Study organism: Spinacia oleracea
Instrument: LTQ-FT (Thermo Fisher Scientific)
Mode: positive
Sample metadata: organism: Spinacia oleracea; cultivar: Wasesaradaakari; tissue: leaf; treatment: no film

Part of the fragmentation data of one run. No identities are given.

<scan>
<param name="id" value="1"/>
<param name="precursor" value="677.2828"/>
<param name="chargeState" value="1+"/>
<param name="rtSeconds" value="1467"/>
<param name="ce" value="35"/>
<mzs>490.2137 520.2297 522.1943 538.1472 645.1876 659.1746</mzs>
<intensities>5 36 100 5 10 6</intensities>
</scan>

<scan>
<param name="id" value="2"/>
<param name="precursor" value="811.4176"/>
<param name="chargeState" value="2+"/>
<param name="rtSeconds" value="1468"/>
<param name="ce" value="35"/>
<mzs>666.0208 679.7818 680.4387 722.6671 727.9355 736.5827 737.4783 788.0519 788.9801 1065.3444 1164.4512 1165.4976 1221.5671 1222.5492</mzs>
<intensities>21 27 46 15 9 100 17 13 7 9 15 15 7 7</intensities>
</scan>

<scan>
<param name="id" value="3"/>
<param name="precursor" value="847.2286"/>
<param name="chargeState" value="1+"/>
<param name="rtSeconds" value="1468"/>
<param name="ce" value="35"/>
<mzs>291.1218 323.1582 325.0828 332.0662 339.1219 347.1517 389.1264 394.2520 490.0351 518.3194 680.1089 685.0698 716.0417 772.5117</mzs>
<intensities>6 17 8 16 26 100 9 12 8 17 6 11 13 12</intensities>
</scan>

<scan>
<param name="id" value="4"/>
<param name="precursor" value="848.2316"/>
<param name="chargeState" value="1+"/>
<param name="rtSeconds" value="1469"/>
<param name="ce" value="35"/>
<mzs>322.9927 332.1297 338.9987 347.1151 348.2657 394.2230 492.1380 518.2548 519.1771 680.0883 685.1385 686.2527 714.2980 819.2925</mzs>
<intensities>23 42 35 100 23 46 33 63 30 78 93 27 25 27</intensities>
</scan>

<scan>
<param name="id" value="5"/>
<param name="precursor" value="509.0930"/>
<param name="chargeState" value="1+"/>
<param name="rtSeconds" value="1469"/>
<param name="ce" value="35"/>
<mzs>333.1077 347.1472</mzs>
<intensities>100 8</intensities>
</scan>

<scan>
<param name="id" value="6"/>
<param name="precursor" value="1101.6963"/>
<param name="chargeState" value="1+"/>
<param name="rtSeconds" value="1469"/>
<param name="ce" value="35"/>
<mzs>339.2164 391.2151 485.3544 486.2473 607.2931 647.2439 665.2463 891.3060 892.2666 970.3372 988.3943 1043.3214 1083.6198</mzs>
<intensities>4 4 16 8 10 26 100 6 5 3 4 14 25</intensities>
</scan>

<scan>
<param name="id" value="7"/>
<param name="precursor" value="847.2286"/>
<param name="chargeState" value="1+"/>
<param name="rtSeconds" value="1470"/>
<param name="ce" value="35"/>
<mzs>316.9506 323.2893 332.0723 347.1365 394.1913 484.8257 490.1733 518.2288 680.0445 683.5612 685.0958 780.9426 812.8190 814.3475</mzs>
<intensities>9 8 10 100 17 10 31 11 35 7 56 8 26 10</intensities>
</scan>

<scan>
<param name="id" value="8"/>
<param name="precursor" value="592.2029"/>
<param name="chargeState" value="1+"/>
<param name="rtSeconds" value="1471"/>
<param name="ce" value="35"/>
<mzs>177.1552 344.0761 416.2234</mzs>
<intensities>29 100 4</intensities>
</scan>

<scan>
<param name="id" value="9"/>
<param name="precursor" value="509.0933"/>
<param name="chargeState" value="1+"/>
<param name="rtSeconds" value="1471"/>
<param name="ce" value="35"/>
<mzs>333.0562 347.0588</mzs>
<intensities>100 7</intensities>
</scan>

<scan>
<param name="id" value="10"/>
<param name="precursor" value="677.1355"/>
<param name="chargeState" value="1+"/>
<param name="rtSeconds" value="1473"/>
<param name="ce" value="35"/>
<mzs>512.0386 520.2151 522.2054 530.1779 538.4151 640.8625 645.1994 658.0128 659.1330 661.3189</mzs>
<intensities>4 44 100 4 4 7 9 5 6 3</intensities>
</scan>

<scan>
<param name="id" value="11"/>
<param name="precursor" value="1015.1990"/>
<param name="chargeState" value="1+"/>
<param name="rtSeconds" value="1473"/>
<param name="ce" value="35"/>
<mzs>382.8045 488.3264 628.2295 789.2983 849.1326 853.2150 893.3484 898.3049 929.1465 982.1466 985.6606 996.2629 997.6797</mzs>
<intensities>34 20 10 5 5 16 12 9 13 9 100 17 10</intensities>
</scan>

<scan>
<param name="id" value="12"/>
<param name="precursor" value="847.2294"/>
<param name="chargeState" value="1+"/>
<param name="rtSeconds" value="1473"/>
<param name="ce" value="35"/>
<mzs>345.2396 347.1550 376.2573 432.4418 450.9915 492.3137 509.2949 586.2000 680.1822 684.7178 685.3329 716.2789 772.4023 805.6502</mzs>
<intensities>28 100 19 16 24 24 22 24 17 18 16 16 44 49</intensities>
</scan>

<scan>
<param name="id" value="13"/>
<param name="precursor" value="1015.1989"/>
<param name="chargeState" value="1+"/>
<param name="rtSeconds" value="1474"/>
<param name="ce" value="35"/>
<mzs>654.5009 787.7054 833.8611 837.1420 851.0605 853.0962 894.2404 982.8961</mzs>
<intensities>47 47 44 84 55 28 51 100</intensities>
</scan>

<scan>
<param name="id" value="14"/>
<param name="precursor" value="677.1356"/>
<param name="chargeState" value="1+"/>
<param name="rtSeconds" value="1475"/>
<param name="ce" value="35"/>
<mzs>428.2715 484.7652 486.3105 490.4277 512.1393 520.3465 521.2873 522.2556 537.9404 551.6123 633.6306 641.3673 645.0329 659.3803</mzs>
<intensities>6 4 4 6 11 44 6 100 7 4 4 9 11 8</intensities>
</scan>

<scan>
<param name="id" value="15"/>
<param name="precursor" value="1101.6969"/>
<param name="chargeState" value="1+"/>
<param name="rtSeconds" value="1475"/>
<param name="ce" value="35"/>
<mzs>339.1305 485.2808 486.2487 504.0925 536.3474 598.4399 607.1997 647.1756 665.2244 891.3176 970.3627 988.4954 1043.3315 1083.4977</mzs>
<intensities>10 20 10 6 5 5 13 30 100 7 10 6 18 27</intensities>
</scan>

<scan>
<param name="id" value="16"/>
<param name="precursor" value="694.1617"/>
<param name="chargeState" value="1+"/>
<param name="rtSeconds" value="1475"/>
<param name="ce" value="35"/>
<mzs>293.1912 310.8845 320.8894 335.3140 427.2314 445.2370 484.8590 550.3007 613.6034 626.1166 657.1842 661.3226 675.0973 676.1476</mzs>
<intensities>78 30 64 40 52 75 39 29 31 21 27 43 100 52</intensities>
</scan>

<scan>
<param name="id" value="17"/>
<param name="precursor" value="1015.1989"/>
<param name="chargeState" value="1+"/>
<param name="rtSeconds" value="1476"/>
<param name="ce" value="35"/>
<mzs>506.2034 509.1408 544.2877 944.1993</mzs>
<intensities>54 100 62 58</intensities>
</scan>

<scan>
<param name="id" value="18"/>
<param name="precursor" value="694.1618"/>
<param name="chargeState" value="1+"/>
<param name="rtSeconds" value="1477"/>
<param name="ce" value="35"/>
<mzs>293.0543 321.0942 427.2611 445.3713 467.0991 484.7470 595.3924 642.8716 643.9072 657.1417 660.9212 661.8445 675.0521 676.3251</mzs>
<intensities>26 21 25 42 46 28 34 19 26 20 18 22 100 50</intensities>
</scan>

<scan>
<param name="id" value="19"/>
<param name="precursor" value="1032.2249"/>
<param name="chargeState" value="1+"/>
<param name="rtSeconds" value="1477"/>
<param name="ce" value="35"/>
<mzs>724.2238 854.2188</mzs>
<intensities>54 100</intensities>
</scan>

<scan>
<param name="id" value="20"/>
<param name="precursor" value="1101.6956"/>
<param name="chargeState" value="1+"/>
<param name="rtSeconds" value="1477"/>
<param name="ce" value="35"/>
<mzs>339.3508 485.3450 486.3475 504.0249 514.2191 607.2780 647.3094 665.3309 875.2083 891.4204 892.3198 970.3850 1043.4375 1083.4974</mzs>
<intensities>9 28 12 8 6 11 54 100 4 9 7 5 12 39</intensities>
</scan>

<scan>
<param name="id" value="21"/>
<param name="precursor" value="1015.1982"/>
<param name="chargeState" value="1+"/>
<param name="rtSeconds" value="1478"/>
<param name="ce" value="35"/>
<mzs>637.5861 676.9027 718.1263 834.2091 853.2858 862.4161 927.4095 979.0406 996.9635</mzs>
<intensities>28 59 19 56 30 28 21 100 38</intensities>
</scan>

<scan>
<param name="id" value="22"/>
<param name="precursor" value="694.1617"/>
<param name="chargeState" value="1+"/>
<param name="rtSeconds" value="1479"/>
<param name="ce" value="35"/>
<mzs>213.1187 293.1810 425.1353 427.3069 445.3260 466.6730 514.2825 595.1700 616.7958 643.2602 657.2292 661.0693 675.1991 676.1032</mzs>
<intensities>15 65 14 33 20 17 14 12 10 15 29 12 100 31</intensities>
</scan>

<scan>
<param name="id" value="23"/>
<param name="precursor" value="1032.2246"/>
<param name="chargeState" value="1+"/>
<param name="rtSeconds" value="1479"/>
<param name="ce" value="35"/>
<mzs>594.3876 613.1727 621.2084 692.6240 793.4510 855.7256</mzs>
<intensities>100 77 40 51 55 38</intensities>
</scan>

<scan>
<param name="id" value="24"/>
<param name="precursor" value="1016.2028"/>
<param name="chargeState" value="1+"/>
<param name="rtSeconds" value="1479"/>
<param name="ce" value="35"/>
<mzs>983.8092 998.4705</mzs>
<intensities>100 55</intensities>
</scan>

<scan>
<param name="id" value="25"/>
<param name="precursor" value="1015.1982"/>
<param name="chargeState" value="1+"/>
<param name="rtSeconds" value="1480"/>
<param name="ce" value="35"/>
<mzs>783.8739 846.1685 877.7292 996.8890</mzs>
<intensities>100 33 53 73</intensities>
</scan>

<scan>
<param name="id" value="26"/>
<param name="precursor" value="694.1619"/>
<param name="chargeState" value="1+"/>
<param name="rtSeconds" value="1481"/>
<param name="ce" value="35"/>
<mzs>293.0956 311.1799 320.9526 427.2604 445.2983 446.0942 466.9220 485.1893 595.5987 644.0764 658.1434 662.2332 675.1954 676.1447</mzs>
<intensities>83 14 17 41 71 18 89 12 24 28 13 25 100 25</intensities>
</scan>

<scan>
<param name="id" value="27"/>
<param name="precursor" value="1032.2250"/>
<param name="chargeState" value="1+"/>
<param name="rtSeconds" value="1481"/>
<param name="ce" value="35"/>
<mzs>693.1445</mzs>
<intensities>100</intensities>
</scan>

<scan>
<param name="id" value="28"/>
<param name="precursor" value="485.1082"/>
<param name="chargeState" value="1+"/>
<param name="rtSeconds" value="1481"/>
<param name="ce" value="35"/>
<mzs>147.0712 251.0676 292.9812 311.1572 320.9915 396.7065 424.8854 443.1421 466.8150</mzs>
<intensities>68 3 100 8 29 7 29 30 14</intensities>
</scan>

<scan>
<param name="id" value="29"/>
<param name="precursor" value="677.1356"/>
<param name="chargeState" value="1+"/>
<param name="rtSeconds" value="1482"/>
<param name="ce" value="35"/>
<mzs>410.4814 460.3698 500.1671 512.3392 513.2928 515.2869 520.1653 520.8997 522.3359 562.3170 563.2661 585.1545 645.3860 658.3431</mzs>
<intensities>26 19 14 11 16 27 33 13 100 11 12 11 26 14</intensities>
</scan>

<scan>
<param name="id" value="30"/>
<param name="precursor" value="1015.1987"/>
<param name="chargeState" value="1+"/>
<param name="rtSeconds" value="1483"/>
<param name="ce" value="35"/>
<mzs>506.1704 581.2615 591.0530 691.3305 850.7258 861.1057</mzs>
<intensities>72 50 100 22 54 18</intensities>
</scan>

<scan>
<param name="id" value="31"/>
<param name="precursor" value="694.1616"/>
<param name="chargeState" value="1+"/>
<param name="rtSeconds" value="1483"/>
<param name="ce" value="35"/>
<mzs>233.1290 251.1290 293.2080 320.9129 424.9678 427.2505 443.4116 445.3889 466.8445 511.1151 595.3809 598.2205 640.2198 674.9134</mzs>
<intensities>21 26 36 39 49 58 30 68 79 44 100 37 49 87</intensities>
</scan>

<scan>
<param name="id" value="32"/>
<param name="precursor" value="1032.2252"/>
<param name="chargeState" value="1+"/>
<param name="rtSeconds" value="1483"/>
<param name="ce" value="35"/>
<mzs>565.5837 612.7181 613.4396 716.3850</mzs>
<intensities>36 36 100 27</intensities>
</scan>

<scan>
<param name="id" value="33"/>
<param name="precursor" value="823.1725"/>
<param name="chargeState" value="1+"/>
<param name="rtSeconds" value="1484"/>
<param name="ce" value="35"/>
<mzs>293.2236 337.1342 439.1934 456.9028 466.4373 511.1139 570.6334 588.8170 630.9501 661.1149 762.4835 781.0916 796.5838 805.1058</mzs>
<intensities>64 35 74 46 30 18 18 21 100 21 48 22 26 29</intensities>
</scan>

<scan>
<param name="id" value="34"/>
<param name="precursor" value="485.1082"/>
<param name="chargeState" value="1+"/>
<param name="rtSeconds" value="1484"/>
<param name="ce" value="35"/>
<mzs>147.1420 225.0924 264.8850 292.8991 311.2312 320.3679 320.9821 397.0883 424.7938 443.1045 466.8419</mzs>
<intensities>68 3 4 100 4 6 34 6 35 28 10</intensities>
</scan>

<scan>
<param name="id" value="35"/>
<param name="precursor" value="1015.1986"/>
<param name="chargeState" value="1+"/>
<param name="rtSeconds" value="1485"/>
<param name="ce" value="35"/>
<mzs>409.2633 821.6976 852.5137 862.1654 863.1750 864.6027 892.9456 982.5376</mzs>
<intensities>55 14 74 100 31 41 88 78</intensities>
</scan>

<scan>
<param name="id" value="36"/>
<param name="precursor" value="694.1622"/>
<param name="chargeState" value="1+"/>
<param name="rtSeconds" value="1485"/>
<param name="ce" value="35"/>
<mzs>293.1411 427.3024 428.0857 445.3074 484.8100 503.7033 595.5743 612.9366 642.9014 656.3853 658.3183 661.3268 674.9337 675.5523</mzs>
<intensities>58 42 20 49 19 26 38 22 25 36 100 40 23 62</intensities>
</scan>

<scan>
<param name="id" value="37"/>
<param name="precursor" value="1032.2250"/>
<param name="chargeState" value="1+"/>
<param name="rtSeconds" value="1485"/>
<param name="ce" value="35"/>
<mzs>694.2594 1013.8436</mzs>
<intensities>54 100</intensities>
</scan>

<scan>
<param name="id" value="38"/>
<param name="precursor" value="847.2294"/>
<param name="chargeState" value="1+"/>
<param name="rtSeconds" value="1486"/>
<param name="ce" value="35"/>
<mzs>321.1588 332.2064 339.0424 347.1152 389.1238 491.1804 508.9860 828.9586</mzs>
<intensities>7 16 11 100 16 9 5 4</intensities>
</scan>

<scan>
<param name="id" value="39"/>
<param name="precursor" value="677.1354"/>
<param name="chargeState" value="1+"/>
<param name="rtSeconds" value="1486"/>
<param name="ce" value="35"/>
<mzs>280.8660 341.2162 411.3512 439.1599 452.3048 494.3654 501.2326 520.2170 522.4546 570.7280 582.1942 627.1276 644.0803 658.5057</mzs>
<intensities>27 36 58 27 33 58 100 88 43 80 36 27 37 63</intensities>
</scan>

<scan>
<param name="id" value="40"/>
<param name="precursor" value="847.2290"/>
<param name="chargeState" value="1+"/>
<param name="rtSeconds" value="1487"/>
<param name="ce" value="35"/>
<mzs>321.2029 332.1447 339.0515 347.0385 389.1860 491.1158 509.0876 828.9565</mzs>
<intensities>5 15 10 100 14 5 5 7</intensities>
</scan>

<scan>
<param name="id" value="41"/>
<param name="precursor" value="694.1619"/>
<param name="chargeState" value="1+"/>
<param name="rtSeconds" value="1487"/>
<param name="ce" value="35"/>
<mzs>427.3144 428.1536 445.3700 446.2695 466.8749 536.2375 537.2208 595.4278 618.3817 643.0559 644.2459 662.0524 675.3917 676.1848</mzs>
<intensities>49 41 30 42 21 57 56 98 21 32 26 72 85 100</intensities>
</scan>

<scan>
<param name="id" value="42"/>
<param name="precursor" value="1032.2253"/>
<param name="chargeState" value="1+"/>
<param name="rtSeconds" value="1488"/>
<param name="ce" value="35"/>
<mzs>362.8717 584.5222 613.2136 982.0315 1012.2131</mzs>
<intensities>46 100 43 36 100</intensities>
</scan>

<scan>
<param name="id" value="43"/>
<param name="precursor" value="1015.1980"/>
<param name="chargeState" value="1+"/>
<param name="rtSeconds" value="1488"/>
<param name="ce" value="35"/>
<mzs>505.9594 533.2548 610.4279 623.1768 645.5173 893.1440 937.0320 952.4031 964.3164 982.4156 983.3700 1000.0798</mzs>
<intensities>17 44 83 22 29 20 27 100 22 91 60 46</intensities>
</scan>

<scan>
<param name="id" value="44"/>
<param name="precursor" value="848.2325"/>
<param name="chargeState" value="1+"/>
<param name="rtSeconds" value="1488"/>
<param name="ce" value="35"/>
<mzs>321.1312 332.2268 339.0270 347.0685 348.2022 389.1365 482.8727 491.2156 509.1425 828.8694</mzs>
<intensities>8 18 15 100 6 19 3 8 8 6</intensities>
</scan>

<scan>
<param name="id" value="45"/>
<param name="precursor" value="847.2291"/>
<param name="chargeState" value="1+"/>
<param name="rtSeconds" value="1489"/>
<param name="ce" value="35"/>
<mzs>321.0480 332.0883 339.1246 347.0789 389.1805 491.0241 509.0638 828.5575 829.1957</mzs>
<intensities>9 16 14 100 15 9 7 3 5</intensities>
</scan>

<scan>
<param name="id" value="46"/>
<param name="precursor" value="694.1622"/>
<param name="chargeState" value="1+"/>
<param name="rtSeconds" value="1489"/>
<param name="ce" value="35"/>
<mzs>321.0437 444.9609 536.0868 537.3525 596.1991 625.3354 628.7902 657.2639 658.0159 661.1972 671.4013 675.1387 676.0805 683.9611</mzs>
<intensities>37 25 38 31 18 20 28 23 26 100 22 26 84 45</intensities>
</scan>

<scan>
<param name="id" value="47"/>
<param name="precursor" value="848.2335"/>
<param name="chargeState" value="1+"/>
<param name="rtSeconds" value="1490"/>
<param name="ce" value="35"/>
<mzs>321.0166 332.1598 339.0034 346.9825 348.1379 389.1042 390.1573 491.1575 509.0415 510.0753 828.8641 829.7946</mzs>
<intensities>5 11 14 100 31 16 4 9 11 5 5 4</intensities>
</scan>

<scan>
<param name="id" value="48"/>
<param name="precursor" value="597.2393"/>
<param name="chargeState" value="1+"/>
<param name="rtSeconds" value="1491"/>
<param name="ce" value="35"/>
<mzs>287.0961 334.3195 347.0312 348.0776 349.1134 384.3374 434.3365 435.2141 493.2841 508.2039 553.6202 554.4394 578.3701 579.4329</mzs>
<intensities>10 11 41 34 100 19 8 28 9 12 11 31 36 8</intensities>
</scan>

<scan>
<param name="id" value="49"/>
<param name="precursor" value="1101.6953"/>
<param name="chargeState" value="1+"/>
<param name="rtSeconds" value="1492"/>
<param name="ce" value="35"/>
<mzs>339.2307 391.1409 485.2356 486.2126 504.2019 514.2831 607.3453 632.3270 647.2064 665.1837 891.5775 892.3947 1043.4357 1083.5148</mzs>
<intensities>6 5 16 8 5 4 10 5 27 100 8 4 13 23</intensities>
</scan>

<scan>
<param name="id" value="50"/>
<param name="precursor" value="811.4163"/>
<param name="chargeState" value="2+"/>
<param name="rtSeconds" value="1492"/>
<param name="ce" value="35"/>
<mzs>665.7767 666.4114 680.0305 680.8718 722.5994 736.5405 737.3965 787.9916 793.4995 1065.3618 1164.4546 1165.4714 1221.4984 1222.5457</mzs>
<intensities>13 12 66 15 18 100 19 16 9 9 20 16 11 8</intensities>
</scan>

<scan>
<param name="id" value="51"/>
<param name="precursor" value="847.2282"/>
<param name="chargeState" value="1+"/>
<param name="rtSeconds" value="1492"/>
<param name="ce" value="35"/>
<mzs>317.0005 332.1118 339.1401 347.1616 389.1384 491.0764 509.0515 667.2219 684.9388 696.5491 715.9476 773.0632 801.4390 828.2861</mzs>
<intensities>3 14 4 100 15 9 5 3 4 5 5 4 4 4</intensities>
</scan>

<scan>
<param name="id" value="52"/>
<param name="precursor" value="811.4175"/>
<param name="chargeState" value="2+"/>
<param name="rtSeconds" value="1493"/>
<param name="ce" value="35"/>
<mzs>665.8177 666.4770 680.0617 680.9633 722.6439 728.1631 736.2796 736.9733 788.1568 1065.3967 1164.5033 1165.4799 1221.4880 1222.5781</mzs>
<intensities>17 24 100 17 26 9 83 96 20 14 26 19 16 13</intensities>
</scan>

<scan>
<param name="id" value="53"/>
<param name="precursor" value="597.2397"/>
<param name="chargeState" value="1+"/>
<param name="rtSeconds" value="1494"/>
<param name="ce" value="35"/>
<mzs>192.0904 237.1674 251.1932 331.1358 347.0817 348.0886 348.9576 384.1892 389.3289 434.9170 552.1326 553.4243 569.1634 579.4044</mzs>
<intensities>31 54 80 56 98 60 92 30 29 100 27 42 80 30</intensities>
</scan>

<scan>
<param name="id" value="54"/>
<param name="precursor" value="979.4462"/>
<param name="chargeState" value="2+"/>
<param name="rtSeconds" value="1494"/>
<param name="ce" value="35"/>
<mzs>402.1190 483.7068 576.3994 602.4515 604.5209 760.4940 802.9921 841.2895 893.9338 928.8776 934.6185 1065.0835 1089.6122 1130.0117</mzs>
<intensities>24 20 20 19 17 20 28 27 40 74 31 27 100 18</intensities>
</scan>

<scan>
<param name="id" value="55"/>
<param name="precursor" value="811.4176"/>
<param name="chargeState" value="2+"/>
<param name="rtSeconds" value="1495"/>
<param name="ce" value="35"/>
<mzs>665.7840 666.5270 679.7892 680.5767 722.4089 723.0905 736.5521 737.4614 788.1024 1065.4065 1164.5006 1165.4692 1221.3990 1222.4551</mzs>
<intensities>14 17 39 45 14 8 100 19 18 10 22 15 12 9</intensities>
</scan>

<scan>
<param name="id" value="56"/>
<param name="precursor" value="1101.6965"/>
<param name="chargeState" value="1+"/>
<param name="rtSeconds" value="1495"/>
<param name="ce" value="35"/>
<mzs>339.2716 485.2913 486.1308 504.2273 514.2585 607.2341 632.3158 647.2098 665.1809 891.4246 892.4154 1043.3455 1073.4469 1083.6003</mzs>
<intensities>6 19 9 6 5 9 5 25 100 5 5 22 5 25</intensities>
</scan>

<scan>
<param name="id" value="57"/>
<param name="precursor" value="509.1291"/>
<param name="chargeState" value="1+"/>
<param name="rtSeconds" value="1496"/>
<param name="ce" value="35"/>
<mzs>347.1241</mzs>
<intensities>100</intensities>
</scan>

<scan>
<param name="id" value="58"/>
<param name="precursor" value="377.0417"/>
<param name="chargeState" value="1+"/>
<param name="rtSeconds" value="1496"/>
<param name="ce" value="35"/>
<mzs>307.9533 308.9770</mzs>
<intensities>33 100</intensities>
</scan>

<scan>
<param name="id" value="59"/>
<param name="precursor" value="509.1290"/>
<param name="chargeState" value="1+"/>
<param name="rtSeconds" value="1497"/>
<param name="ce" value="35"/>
<mzs>347.1293</mzs>
<intensities>100</intensities>
</scan>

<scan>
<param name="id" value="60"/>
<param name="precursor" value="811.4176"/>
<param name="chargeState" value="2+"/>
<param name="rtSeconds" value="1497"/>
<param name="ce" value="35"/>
<mzs>665.7869 666.4820 680.0479 680.9370 722.4139 723.1212 736.2379 736.8380 737.4595 788.0643 1164.4753 1165.4812 1221.4353 1222.5529</mzs>
<intensities>15 22 100 21 19 15 74 77 27 20 29 27 14 14</intensities>
</scan>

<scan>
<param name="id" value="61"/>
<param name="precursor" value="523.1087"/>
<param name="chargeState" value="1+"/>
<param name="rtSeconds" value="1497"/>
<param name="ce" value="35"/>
<mzs>347.0923</mzs>
<intensities>100</intensities>
</scan>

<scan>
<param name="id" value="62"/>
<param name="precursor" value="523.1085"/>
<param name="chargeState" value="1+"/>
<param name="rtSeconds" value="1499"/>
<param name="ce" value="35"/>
<mzs>347.0622</mzs>
<intensities>100</intensities>
</scan>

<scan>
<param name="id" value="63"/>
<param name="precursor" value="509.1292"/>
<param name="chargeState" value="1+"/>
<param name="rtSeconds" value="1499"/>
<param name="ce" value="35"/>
<mzs>347.0867</mzs>
<intensities>100</intensities>
</scan>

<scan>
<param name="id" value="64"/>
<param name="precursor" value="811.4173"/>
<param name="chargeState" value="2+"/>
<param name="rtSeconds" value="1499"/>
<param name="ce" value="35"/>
<mzs>665.8406 666.4798 679.7258 680.4431 722.6366 736.2553 736.9973 788.0541 1065.3921 1066.4800 1164.5112 1165.4978 1221.4575 1222.4377</mzs>
<intensities>15 21 46 62 27 56 100 25 15 9 28 19 15 13</intensities>
</scan>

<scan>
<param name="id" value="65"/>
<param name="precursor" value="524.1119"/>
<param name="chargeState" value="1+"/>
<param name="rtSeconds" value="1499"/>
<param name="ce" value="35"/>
<mzs>347.1227 348.1081</mzs>
<intensities>100 70</intensities>
</scan>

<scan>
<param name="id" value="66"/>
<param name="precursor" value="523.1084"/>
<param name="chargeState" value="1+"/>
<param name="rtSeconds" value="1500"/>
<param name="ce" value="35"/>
<mzs>347.1166</mzs>
<intensities>100</intensities>
</scan>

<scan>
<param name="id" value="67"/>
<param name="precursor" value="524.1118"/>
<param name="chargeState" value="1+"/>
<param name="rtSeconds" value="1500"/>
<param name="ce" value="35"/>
<mzs>347.0938 348.1054</mzs>
<intensities>100 67</intensities>
</scan>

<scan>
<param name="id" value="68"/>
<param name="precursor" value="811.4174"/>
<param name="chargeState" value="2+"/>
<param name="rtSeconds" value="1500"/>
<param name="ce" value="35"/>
<mzs>666.0914 666.9180 679.7478 680.4132 722.6080 736.5848 737.4238 788.1076 1065.3879 1066.4388 1164.4424 1165.4470 1221.5066 1222.5070</mzs>
<intensities>22 6 34 45 14 100 15 14 9 6 21 12 9 9</intensities>
</scan>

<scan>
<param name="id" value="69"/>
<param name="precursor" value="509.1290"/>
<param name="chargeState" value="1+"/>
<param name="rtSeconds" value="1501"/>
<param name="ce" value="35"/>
<mzs>347.0562</mzs>
<intensities>100</intensities>
</scan>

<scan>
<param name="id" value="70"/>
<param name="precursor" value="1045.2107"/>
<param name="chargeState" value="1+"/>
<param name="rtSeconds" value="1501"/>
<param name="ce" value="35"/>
<mzs>483.5478 724.1262 1001.1586 1022.4175 1027.3459 1029.0151</mzs>
<intensities>42 100 100 39 52 78</intensities>
</scan>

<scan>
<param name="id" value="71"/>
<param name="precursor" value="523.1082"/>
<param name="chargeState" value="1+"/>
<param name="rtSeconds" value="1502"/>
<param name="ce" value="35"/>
<mzs>347.0851</mzs>
<intensities>100</intensities>
</scan>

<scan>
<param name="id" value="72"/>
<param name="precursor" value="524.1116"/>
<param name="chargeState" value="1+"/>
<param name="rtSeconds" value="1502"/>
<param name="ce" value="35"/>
<mzs>347.1166 348.1182</mzs>
<intensities>100 58</intensities>
</scan>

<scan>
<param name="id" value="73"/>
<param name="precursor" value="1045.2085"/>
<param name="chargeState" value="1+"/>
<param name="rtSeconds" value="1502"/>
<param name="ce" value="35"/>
<mzs>704.8240 792.5564 883.1439</mzs>
<intensities>100 12 22</intensities>
</scan>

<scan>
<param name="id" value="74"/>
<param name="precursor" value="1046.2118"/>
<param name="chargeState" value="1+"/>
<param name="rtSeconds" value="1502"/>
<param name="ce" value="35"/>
<mzs>380.4131 718.0125 793.4253 800.2804 883.9803 984.4918 1002.2866 1028.1985</mzs>
<intensities>34 44 100 35 38 20 42 57</intensities>
</scan>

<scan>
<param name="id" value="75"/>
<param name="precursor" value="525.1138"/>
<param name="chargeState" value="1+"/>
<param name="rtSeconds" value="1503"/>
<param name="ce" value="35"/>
<mzs>347.1260 348.1034 349.0980</mzs>
<intensities>52 100 50</intensities>
</scan>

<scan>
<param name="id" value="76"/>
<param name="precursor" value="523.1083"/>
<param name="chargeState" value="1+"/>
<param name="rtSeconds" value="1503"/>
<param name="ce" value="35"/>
<mzs>347.0781</mzs>
<intensities>100</intensities>
</scan>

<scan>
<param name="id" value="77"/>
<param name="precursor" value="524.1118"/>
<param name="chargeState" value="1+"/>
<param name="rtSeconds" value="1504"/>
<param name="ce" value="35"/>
<mzs>347.0681 348.0880</mzs>
<intensities>100 85</intensities>
</scan>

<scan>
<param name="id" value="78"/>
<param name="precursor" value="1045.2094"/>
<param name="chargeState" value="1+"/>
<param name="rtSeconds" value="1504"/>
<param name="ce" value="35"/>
<mzs>486.3148 807.7666 996.1531</mzs>
<intensities>35 24 100</intensities>
</scan>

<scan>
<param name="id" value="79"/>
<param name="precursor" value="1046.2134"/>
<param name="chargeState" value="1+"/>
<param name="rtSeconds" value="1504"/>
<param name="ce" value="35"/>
<mzs>495.1012 613.4462 757.0658 922.5669 1014.0125 1017.4064</mzs>
<intensities>26 23 27 15 12 100</intensities>
</scan>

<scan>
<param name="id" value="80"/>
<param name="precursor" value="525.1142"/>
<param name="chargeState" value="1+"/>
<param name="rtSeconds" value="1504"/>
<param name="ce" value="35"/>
<mzs>347.0738 348.1031 349.0720</mzs>
<intensities>48 64 100</intensities>
</scan>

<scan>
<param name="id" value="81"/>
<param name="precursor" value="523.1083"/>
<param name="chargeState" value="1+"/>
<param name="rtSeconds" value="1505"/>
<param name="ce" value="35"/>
<mzs>347.1228</mzs>
<intensities>100</intensities>
</scan>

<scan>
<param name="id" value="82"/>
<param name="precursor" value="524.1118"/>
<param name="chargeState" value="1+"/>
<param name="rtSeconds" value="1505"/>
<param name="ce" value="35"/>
<mzs>347.1163 348.1465</mzs>
<intensities>100 75</intensities>
</scan>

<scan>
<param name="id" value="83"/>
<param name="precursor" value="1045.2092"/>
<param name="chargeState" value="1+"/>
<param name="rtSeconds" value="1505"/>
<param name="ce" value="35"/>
<mzs>999.3899</mzs>
<intensities>100</intensities>
</scan>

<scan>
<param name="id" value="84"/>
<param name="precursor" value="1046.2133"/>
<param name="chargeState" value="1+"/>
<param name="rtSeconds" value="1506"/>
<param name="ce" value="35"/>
<mzs>691.8243 960.1545</mzs>
<intensities>94 100</intensities>
</scan>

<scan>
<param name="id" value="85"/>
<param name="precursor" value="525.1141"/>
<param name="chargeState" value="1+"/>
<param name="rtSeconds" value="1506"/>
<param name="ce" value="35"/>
<mzs>347.1510 348.1774 349.1336</mzs>
<intensities>49 52 100</intensities>
</scan>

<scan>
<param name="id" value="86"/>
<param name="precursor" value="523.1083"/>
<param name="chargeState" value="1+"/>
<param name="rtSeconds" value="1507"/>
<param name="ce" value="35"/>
<mzs>347.0859</mzs>
<intensities>100</intensities>
</scan>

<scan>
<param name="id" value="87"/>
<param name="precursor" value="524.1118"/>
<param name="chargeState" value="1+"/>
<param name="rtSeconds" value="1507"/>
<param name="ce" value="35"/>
<mzs>347.0821 348.0905</mzs>
<intensities>100 56</intensities>
</scan>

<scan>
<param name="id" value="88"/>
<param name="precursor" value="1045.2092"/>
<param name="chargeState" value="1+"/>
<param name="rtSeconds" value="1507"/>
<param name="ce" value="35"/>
<mzs>690.0818 809.4271 918.5193</mzs>
<intensities>100 52 91</intensities>
</scan>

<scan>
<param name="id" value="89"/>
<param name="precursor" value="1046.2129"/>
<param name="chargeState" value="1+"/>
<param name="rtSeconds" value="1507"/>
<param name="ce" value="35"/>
<mzs>691.0876 870.3138 1027.2959</mzs>
<intensities>34 60 100</intensities>
</scan>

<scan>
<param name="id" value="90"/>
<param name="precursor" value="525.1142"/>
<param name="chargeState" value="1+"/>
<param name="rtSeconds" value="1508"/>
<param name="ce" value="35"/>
<mzs>347.1441 348.1595 349.1289</mzs>
<intensities>65 98 100</intensities>
</scan>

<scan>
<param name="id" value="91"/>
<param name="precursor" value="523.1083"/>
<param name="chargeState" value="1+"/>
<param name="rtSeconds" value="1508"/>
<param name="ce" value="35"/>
<mzs>347.0674</mzs>
<intensities>100</intensities>
</scan>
